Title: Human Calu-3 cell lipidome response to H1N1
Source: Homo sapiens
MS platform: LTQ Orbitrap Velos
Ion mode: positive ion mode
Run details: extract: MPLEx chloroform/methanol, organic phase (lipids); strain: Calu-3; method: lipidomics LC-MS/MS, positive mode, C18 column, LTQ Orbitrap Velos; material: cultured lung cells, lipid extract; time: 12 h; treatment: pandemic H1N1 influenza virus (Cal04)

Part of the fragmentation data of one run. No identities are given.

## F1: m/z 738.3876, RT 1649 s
strong (>30%): 532.3600 548.2593 682.3893
medium (5-30%): 549.2351 639.3579 680.4719 681.4342 695.4180 720.6304
weak (<5%): 719.5472

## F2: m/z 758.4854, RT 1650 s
strong (>30%): 184.0677 280.9990 503.1076 740.5502
medium (5-30%): 429.1562 503.9650 673.1803 698.3307 699.3925 741.5261

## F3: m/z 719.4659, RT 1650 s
strong (>30%): 184.0733 191.1430
medium (5-30%): 135.0806 185.0765 192.1463 193.1493 530.2621 663.3277
weak (<5%): 149.0962 664.3350

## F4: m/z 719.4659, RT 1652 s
strong (>30%): 702.4719
medium (5-30%): 183.9884 645.4147 646.4098 663.4275 664.4115 701.8005
weak (<5%): 192.0581

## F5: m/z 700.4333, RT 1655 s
strong (>30%): 588.3517 644.4274
medium (5-30%): 191.0780 410.2457 508.4702 532.3141 691.0609
weak (<5%): 643.1373 645.1041 682.4363

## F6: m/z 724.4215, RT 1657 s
strong (>30%): 533.2813 724.4214
medium (5-30%): 213.1250 214.1284 532.2784 534.2841
weak (<5%): 191.1429

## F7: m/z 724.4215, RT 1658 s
strong (>30%): 532.2964 533.3013 534.3111

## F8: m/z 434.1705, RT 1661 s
strong (>30%): 320.9102 322.9022 324.8972
medium (5-30%): 210.9639 417.3273
weak (<5%): 323.9817

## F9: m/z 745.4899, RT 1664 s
strong (>30%): 183.9618 554.2505 555.2631 685.5144 700.4961 726.9672 745.4830
medium (5-30%): 191.1209 687.3621 727.7810

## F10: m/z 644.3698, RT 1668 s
strong (>30%): 559.3616 584.2274 586.3352 588.4308 625.8969 626.8163
medium (5-30%): 330.3672 406.3132 543.4761 614.5131

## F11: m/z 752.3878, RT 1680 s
strong (>30%): 562.2516 752.3873
medium (5-30%): 530.2622 709.3666
weak (<5%): 213.1248 245.1146 546.2574 548.2720 695.3168 708.3608

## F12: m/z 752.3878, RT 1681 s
strong (>30%): 530.2926 562.2460 708.3921
medium (5-30%): 477.2580 546.2956 653.5621 694.2173 695.3231 696.3500 709.3955
